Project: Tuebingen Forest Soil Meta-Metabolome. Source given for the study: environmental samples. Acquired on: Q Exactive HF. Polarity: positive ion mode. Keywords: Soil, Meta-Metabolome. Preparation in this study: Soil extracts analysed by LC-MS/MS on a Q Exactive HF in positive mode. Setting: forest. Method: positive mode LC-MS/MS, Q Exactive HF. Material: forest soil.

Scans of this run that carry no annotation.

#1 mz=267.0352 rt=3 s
57.0709:8
69.0709:9
73.0474:100
81.0708:11
91.0578:77
95.0865:11
197.1329:7
222.9022:7
225.1270:11
227.0238:7
229.0012:26
252.9824:19
265.0197:16
267.0348:13

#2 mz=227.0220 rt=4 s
55.0549:58
57.0705:61
69.0704:100
71.0860:32
81.0700:47
83.0857:66
95.0855:35
105.0699:29
109.1019:27
155.0456:29
171.0786:35
183.1140:32
204.2565:28
220.7506:71

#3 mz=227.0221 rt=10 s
55.0549:51
57.0704:100
69.0703:84
81.0703:46
83.0858:79
93.0707:38
95.0858:65
97.1011:40
119.0855:37
145.1014:36
157.1016:41
159.1171:41
171.1157:38
220.7550:75

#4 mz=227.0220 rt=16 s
55.0548:49
57.0704:100
67.0547:32
69.0703:79
71.0858:50
81.0701:36
83.0857:43
95.0859:40
116.1065:32

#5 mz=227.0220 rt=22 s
55.0548:33
57.0341:47
57.0706:100
69.0706:91
71.0861:72
81.0706:36
83.0863:59
95.0856:41
97.1019:36
121.1012:48
159.0799:30
171.1163:41
187.1106:35
220.7642:52

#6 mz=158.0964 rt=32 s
55.9351:100
72.9377:29
90.9482:23
97.0080:18
106.9922:33
113.9639:31
125.0026:66
128.9509:67
131.9743:14
135.9454:34
137.9869:22
146.9613:44
153.9559:26
158.0963:30

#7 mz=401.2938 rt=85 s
57.0703:4
72.0538:4
74.0970:100
75.1001:4
147.1856:4
183.1618:12
218.2304:20
358.8707:3
359.2424:3
368.9516:4

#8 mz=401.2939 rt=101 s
74.0970:100
75.1000:6
78.0969:4
87.0444:6
183.1618:10
218.2268:17
218.2525:7
235.0432:4
260.9840:5
303.3230:5
322.7256:5

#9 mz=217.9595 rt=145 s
57.0343:7
73.0471:11
86.0604:6
90.9768:10
91.0574:6
176.9338:16
194.9435:100
195.9438:16
196.9391:14
198.0225:5
200.0520:25
203.1431:6
212.9540:5
217.9590:26

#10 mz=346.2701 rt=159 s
57.0705:9
74.0970:100
75.1002:5
80.9485:7
154.1221:25
172.1333:12
196.1333:11
214.1436:7

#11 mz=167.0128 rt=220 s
57.0453:5
70.0657:4
80.9455:9
84.9602:100
92.0498:5
93.0574:5
102.9705:9
107.0856:8
116.9664:27
128.9510:9
139.9821:25
144.9608:9
146.9612:5
154.9694:8

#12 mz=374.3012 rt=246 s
57.0705:11
58.0658:5
60.9972:5
63.9608:5
74.0970:100
78.0871:5
182.1539:15
200.1640:13
200.9895:5
207.2502:5
224.1638:20
251.1787:9
253.1941:6
281.0350:6

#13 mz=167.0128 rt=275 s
57.0453:4
80.9454:4
81.0703:4
84.9602:100
92.0496:5
93.0576:4
102.9706:9
107.0859:6
116.9663:21
128.9510:6
139.9821:20
144.9611:7
146.9608:4
154.9695:5

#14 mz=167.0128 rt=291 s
57.0453:4
80.9455:5
81.0702:3
84.9602:100
92.0496:3
93.0576:3
102.9706:9
107.0858:5
116.9664:15
125.9863:4
128.9507:6
139.9821:15
144.9610:6
154.9692:4

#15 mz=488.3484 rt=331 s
60.0450:4
74.0970:48
80.9484:8
118.8921:4
163.0485:4
195.1174:8
217.8900:23
251.1797:34
252.1821:9
253.1949:5
297.1848:100
297.2228:7
298.1875:27
356.2224:11

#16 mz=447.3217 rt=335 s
57.0705:13
74.0970:100
107.0856:4
169.0544:4
173.1217:4
251.1790:9
297.1859:6
303.3479:4
315.1953:9

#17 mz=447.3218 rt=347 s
57.0707:11
74.0970:100
75.1002:5
297.1839:22
298.1873:4

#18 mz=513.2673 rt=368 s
57.0285:4
74.0970:25
140.8738:4
220.9227:5
257.8265:4
441.2108:6
458.3066:5
460.6640:4
513.2672:100

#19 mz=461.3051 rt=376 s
57.0706:4
74.0970:27
97.8544:3
361.2159:100
362.2203:31
429.2782:7
461.2995:4

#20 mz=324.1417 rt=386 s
57.0706:13
59.0496:4
74.0970:100
75.1002:3
217.8065:16
234.0497:30
235.0525:6
251.0519:19
252.0554:5
303.3317:4

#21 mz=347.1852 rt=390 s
74.0970:12
81.0702:10
95.0861:12
107.0861:12
186.1041:20
187.0754:92
188.0789:13
219.1012:73
220.1050:13
269.1540:17
315.1587:100
316.1632:22
329.1725:9
347.1830:56

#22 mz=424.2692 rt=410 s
57.0705:11
74.0970:100
75.1005:4
218.9176:11

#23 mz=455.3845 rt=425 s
57.0705:9
74.0971:100
75.0999:4
95.0857:4
109.1014:3
121.1013:6
163.1119:4
191.1796:28
287.2367:12
346.2703:6
346.3895:3

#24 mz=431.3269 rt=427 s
57.0705:15
71.0861:3
74.0970:100
75.1000:4
85.1015:5
90.9767:3
219.1869:7
219.2114:3
299.1996:11
301.2145:4

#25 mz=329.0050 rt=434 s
74.0969:10
81.0705:4
98.9845:100
107.0858:4
109.1013:4
147.0811:10
176.9900:5
187.1116:8
203.1063:11
215.1067:4
218.0687:4
218.0943:7
267.1742:3
285.1855:6

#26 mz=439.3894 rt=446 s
57.0704:10
74.0971:100
75.1003:5
90.9769:5
95.0860:4
109.1008:4
135.1167:3
165.1268:3
191.1793:76
192.1822:12
289.2528:42
290.2566:10

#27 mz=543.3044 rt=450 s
57.0706:11
74.0970:100
75.1003:5
89.0602:6
251.1797:4
253.1954:4
297.1848:41
298.1883:8

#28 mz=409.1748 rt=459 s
57.0704:2
74.0970:24
75.1002:2
80.9481:1
95.0859:1
107.0858:1
218.1983:1
409.1747:100

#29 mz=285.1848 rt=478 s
81.0704:30
85.0652:100
93.0704:25
95.0858:37
113.0599:43
121.1012:28
143.0855:29
157.1012:29
171.1170:26
173.1322:26
185.1326:26
199.1478:58
227.1424:29
285.1833:70

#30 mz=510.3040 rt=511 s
57.0705:11
74.0970:100
75.1002:5
89.0599:4
133.1009:3

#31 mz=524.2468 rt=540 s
57.0706:10
74.0970:100
75.1003:4
93.0701:4
107.0856:4
121.1008:3
133.1009:3
135.1168:3
187.1120:3
493.2916:4

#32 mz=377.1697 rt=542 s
62.9824:100
74.0970:20
95.0861:4
183.0751:5
359.1595:5
377.1695:59

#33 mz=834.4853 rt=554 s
74.0969:6
81.9424:3
303.3199:4
737.5018:100
738.5048:51
739.5101:11

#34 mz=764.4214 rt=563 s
57.0705:14
74.0970:100
75.1003:5
95.0496:4
113.0600:13

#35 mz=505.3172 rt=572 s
57.0705:7
74.0970:54
349.1535:3
432.2277:100
433.2307:31
434.2360:5

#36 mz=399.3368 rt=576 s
57.0706:10
60.0451:14
74.0970:100
75.1004:4
197.1320:5
225.1638:4

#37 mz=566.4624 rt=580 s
55.0549:20
73.0654:100
74.0687:5
74.0970:14
117.0912:29
189.1484:20

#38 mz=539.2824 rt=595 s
57.0706:6
74.0970:47
197.0783:9
311.1462:68
312.1494:13
425.2141:100
426.2172:26
427.2192:4
475.1158:5
503.1123:9
504.1154:5
521.1245:5
539.2797:70

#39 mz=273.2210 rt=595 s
81.0704:41
93.0703:31
95.0859:43
107.0494:57
109.1014:50
121.1013:83
123.1169:47
133.1012:37
135.0805:64
147.0804:43
149.0961:100
177.1637:50
229.1586:39
273.2199:72

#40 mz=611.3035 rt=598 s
74.0970:7
283.1150:31
297.1305:46
298.1340:7
383.1671:25
397.1828:71
398.1864:17
411.1984:37
412.2018:9
497.2352:65
498.2388:19
511.2510:75
512.2541:22
611.3023:100

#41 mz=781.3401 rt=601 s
74.0969:16
135.0416:61
221.0782:100
222.0817:10
247.0938:69
248.0976:10
333.1303:76
334.1334:13
359.1460:34
360.1501:7
445.1827:29
446.1861:9
471.1979:7
557.2343:14

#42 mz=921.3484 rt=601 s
135.0416:76
136.0450:5
247.0938:100
248.0973:13
359.1459:72
360.1493:16
471.1985:25
472.2022:8
583.2512:9
584.2545:4
695.3000:4

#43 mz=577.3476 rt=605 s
74.0970:15
90.9771:100
95.0859:4
109.1014:4
229.1587:6
253.1949:3
509.3598:17
510.3629:7
577.3453:4

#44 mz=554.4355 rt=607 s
57.0706:8
74.0970:70
75.1002:3
81.0705:3
89.0602:6
95.0860:3
109.1014:3
133.0859:3
191.1787:3
236.0828:3
483.3494:8
484.3538:3
536.4223:3
554.4355:100

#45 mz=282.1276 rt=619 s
55.0549:1
57.0704:1
69.0704:1
71.0860:1
80.9481:1
81.0702:1
83.0861:1
89.0601:1
95.0857:1
213.1262:1
267.1041:2
282.1274:100

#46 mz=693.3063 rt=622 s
74.0970:26
251.1245:8
351.1771:35
352.1809:8
365.1931:11
465.1685:36
465.2443:36
466.1722:8
466.2477:10
479.1850:13
579.2355:100
579.3156:7
580.2390:33
693.3062:90

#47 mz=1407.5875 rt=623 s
158.9642:61
273.0319:63
303.3213:11
387.0992:100
388.1014:15
487.1532:69
488.1526:16
501.1651:15
601.2200:59
602.2172:15
715.2919:25
965.3107:12
1065.3735:17
1079.3817:12

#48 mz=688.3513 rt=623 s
57.0706:6
69.0705:100
70.0738:6
74.0970:51
183.0627:8
297.1306:21
298.1328:4

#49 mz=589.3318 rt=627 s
57.0706:12
74.0970:100
75.1003:5
81.0704:4
95.0860:7
107.0857:4
109.1018:4
121.1012:4
133.1015:4
135.1166:4
191.1794:5
475.3194:15
476.3248:7
477.3402:12

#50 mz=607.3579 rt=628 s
57.0706:12
74.0970:100
75.1003:4
95.0860:4
493.3676:39
494.3704:16
495.3660:3
607.3600:10

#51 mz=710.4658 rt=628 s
57.0706:14
74.0970:100
75.1002:5
81.0705:3
95.0860:5
109.1016:4
121.1017:3
141.0157:10
191.1797:7

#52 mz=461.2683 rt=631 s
57.0705:13
74.0970:100
93.0697:4
95.0854:4
107.0848:5
109.1007:4
123.1165:3
133.1003:4
135.1159:4
205.0843:4
283.1683:4
391.1907:17
392.1880:6
461.2642:59

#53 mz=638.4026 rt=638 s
57.0705:18
69.0705:4
71.0862:4
74.0970:100
75.1004:5
88.0762:4
138.9974:5
148.0791:4
153.0134:6
156.9541:25
184.9851:4
209.0759:4
244.0224:12
253.1950:4

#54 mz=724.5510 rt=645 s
57.0706:14
74.0970:100
75.1003:5
95.0859:4
109.1016:3
135.1167:3
141.0160:3
191.1794:25
192.1829:4
216.8659:5
228.0845:5
236.1499:4
478.3496:7
479.3529:3

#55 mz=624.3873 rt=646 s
57.0706:11
74.0970:100
75.1004:4
81.0703:5
95.0860:7
109.1018:5
135.1166:5
173.1328:3
191.1795:15
192.1831:3
216.8405:12
372.2542:5
510.3912:7

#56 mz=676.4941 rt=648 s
57.0705:11
74.0970:100
75.1004:4
81.0703:3
95.0859:4
109.1012:5
135.1164:4
191.1793:18
216.8272:4
271.2057:4
306.2773:4
538.4150:5

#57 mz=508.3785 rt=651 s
57.0706:10
74.0970:100
89.0602:4
129.9881:4
156.0806:11
168.0809:4
195.1042:16
208.1120:17
210.1275:28
211.1311:5
228.1382:68
229.1412:12
246.1488:12
508.3808:6

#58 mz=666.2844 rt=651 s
57.0706:16
69.0704:4
71.0861:4
74.0970:100
75.1003:4
95.0860:4
109.1014:4
153.0133:5
156.9540:12
184.9858:3
191.1791:11
209.0763:3
250.2174:4
272.0171:7

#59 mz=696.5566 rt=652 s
57.0705:13
74.0970:100
75.1004:3
81.0704:3
95.0860:4
109.1016:3
191.1791:12
372.2532:5
401.1951:5

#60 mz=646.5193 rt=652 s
57.0705:13
74.0970:100
75.1002:5
173.1326:3
191.1793:6
223.1115:6
285.2200:3
373.2516:5
401.2859:4
403.2998:14
404.3037:4
540.4321:45
541.4351:21
542.4369:5

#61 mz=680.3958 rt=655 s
55.0550:5
57.0705:13
69.0704:5
70.0658:8
74.0970:100
75.1003:5
95.0858:4
141.0158:9
191.1794:14
228.0839:14
242.0995:7
478.3498:17
479.3536:6
680.3911:19

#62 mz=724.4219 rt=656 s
55.0549:8
57.0705:15
69.0705:10
70.0657:11
74.0970:100
141.0157:16
191.1793:14
228.0842:24
236.1491:7
242.0993:10
478.3499:33
479.3522:11
522.3773:7
724.4204:33

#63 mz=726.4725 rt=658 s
57.0706:12
74.0970:100
75.1002:4
81.0703:3
95.0858:5
109.1017:4
191.1794:12
216.9245:5
358.1194:35
359.1235:12
373.1431:54
374.1465:18
653.3828:11
654.3847:6

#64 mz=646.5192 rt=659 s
57.0705:12
74.0970:100
75.1002:4
95.0860:4
191.1796:6
272.2124:4
431.2930:3
540.4344:4
542.4113:14
543.4141:3

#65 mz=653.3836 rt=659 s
74.0970:33
259.1115:4
287.1065:10
302.1299:7
315.1007:7
318.0880:7
330.1241:5
357.1118:11
358.1195:89
359.1229:25
373.1432:100
374.1466:30
375.1495:4
653.3816:8

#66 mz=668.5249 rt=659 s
57.0706:12
74.0970:100
75.1002:4
191.1791:5
315.1947:4
317.2108:13
318.2135:3

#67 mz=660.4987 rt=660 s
57.0705:12
74.0970:100
75.1003:4
95.0859:4
109.1017:3
191.1795:11
271.2056:6

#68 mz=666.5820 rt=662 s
57.0706:14
74.0970:100
75.1003:5
95.0860:7
109.1013:4
121.1008:3
123.1169:3
135.1167:4
191.1794:34
192.1830:6
311.2920:4

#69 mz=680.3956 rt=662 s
55.0548:5
57.0706:14
69.0705:6
70.0658:5
74.0970:100
75.1004:5
141.0156:6
191.1794:17
217.8029:6
228.0847:10
242.1003:5
478.3505:15
479.3511:5
680.3916:16

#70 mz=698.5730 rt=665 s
57.0706:14
60.0451:5
74.0970:100
75.1004:5
81.0701:4
95.0861:5
109.1013:4
135.1162:3
191.1798:18
192.1828:4
282.2773:3

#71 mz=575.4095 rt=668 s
74.0970:22
191.1793:10
375.2319:20
389.2473:20
431.2941:35
432.2973:13
445.3098:23
446.3127:9
457.3092:11
527.3878:16
542.4113:100
543.4148:49
544.4182:11
575.4147:9

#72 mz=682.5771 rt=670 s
57.0706:12
74.0970:100
75.1004:4
95.0860:4
191.1792:23
192.1824:4
217.1871:6

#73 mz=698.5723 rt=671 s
57.0706:13
60.0451:3
74.0970:100
75.1001:4
95.0858:6
109.1015:3
135.1173:3
191.1792:21
192.1834:3

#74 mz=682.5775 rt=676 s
57.0705:14
60.0450:5
74.0970:100
75.1000:4
95.0859:7
109.1010:4
121.1010:4
123.1166:3
135.1166:4
165.0907:4
191.1792:33
192.1826:5
282.2787:3

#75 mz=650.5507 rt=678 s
57.0706:11
74.0970:100
75.1002:5
95.0862:4
109.1013:4
135.1165:4
173.1323:8
191.1794:21
217.0867:6

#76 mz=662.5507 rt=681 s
57.0706:11
74.0970:100
75.1005:4
95.0862:5
109.1013:4
191.1793:17
216.9332:4
237.1644:4
321.1821:7

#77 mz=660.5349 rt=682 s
57.0705:11
74.0970:100
75.1003:5
191.1796:10
321.1820:4

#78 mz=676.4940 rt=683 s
57.0705:12
74.0970:100
75.1002:3
95.0859:3
175.1118:9
187.1117:5
191.1794:13
197.1321:3
211.1478:4
215.1429:4
253.1949:12
271.2051:7
272.2114:4
299.2003:9

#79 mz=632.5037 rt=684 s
57.0705:14
74.0970:100
75.1002:4
90.9771:50
95.0856:4
158.9642:37
191.1796:10
226.9513:52
526.4142:4

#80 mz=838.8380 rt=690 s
74.0970:100
75.1003:4
90.9771:32
95.0859:6
107.0857:3
109.1017:4
121.1010:4
123.1166:4
133.1009:4
135.1167:3
158.9642:33
191.1792:12
226.9513:66
362.9256:11

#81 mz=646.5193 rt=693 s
57.0706:11
74.0970:100
75.1003:5
191.1794:10
217.1885:4
285.2212:4
347.2556:4
373.2525:4
401.2832:4
429.3137:4
525.4110:4
540.4324:44
541.4354:22
542.4390:4

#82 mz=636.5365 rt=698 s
57.0706:10
74.0970:100
75.1002:3
90.9769:6
95.0855:3
129.9873:4
158.9635:5
165.0697:6
191.1793:11
226.9514:4
283.2620:5
310.3086:4

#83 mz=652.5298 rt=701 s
57.0706:14
74.0970:100
75.1001:4
95.0861:5
109.1013:3
135.1164:3
191.1794:27
192.1825:4

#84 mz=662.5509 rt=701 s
57.0705:12
74.0970:100
75.1000:3
95.0855:3
109.1011:3
191.1792:17

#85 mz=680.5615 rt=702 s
57.0706:11
74.0970:100
75.1003:5
95.0858:4
109.1012:3
121.1011:3
135.1168:4
191.1793:36
192.1825:5
289.2517:7

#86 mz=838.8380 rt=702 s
59.0496:4
74.0970:87
81.0699:4
90.9771:52
95.0855:5
129.9869:4
133.1007:5
158.9641:55
191.1792:13
217.9122:9
226.9513:100
294.9380:6
362.9258:18
430.9088:4

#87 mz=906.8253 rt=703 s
69.0706:4
74.0970:50
81.0707:3
90.9771:47
95.0861:5
133.1011:4
158.9640:51
191.1800:12
217.8090:10
226.9513:100
227.9546:3
294.9393:6
362.9263:20
430.9121:7

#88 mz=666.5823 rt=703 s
57.0706:11
74.0970:100
75.1003:5
90.9772:11
95.0859:5
158.9637:7
191.1795:21
192.1823:3
216.7904:8
226.9508:8
311.2942:4
340.3568:5

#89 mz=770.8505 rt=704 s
57.0705:8
74.0970:59
90.9771:60
95.0857:4
109.1011:3
158.9640:57
191.1795:13
226.9513:100
227.9545:3
294.9385:3
303.3174:4
362.9258:11

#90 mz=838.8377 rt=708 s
74.0970:60
90.9771:47
95.0857:4
133.1011:4
158.9639:47
191.1796:9
226.9513:100
227.9539:4
294.9383:4
362.9252:16
430.9119:4

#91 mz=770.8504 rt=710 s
57.0706:8
74.0970:53
90.9771:65
95.0857:3
109.1015:3
158.9641:61
191.1795:14
226.9512:100
227.9540:4
294.9381:4
362.9264:10
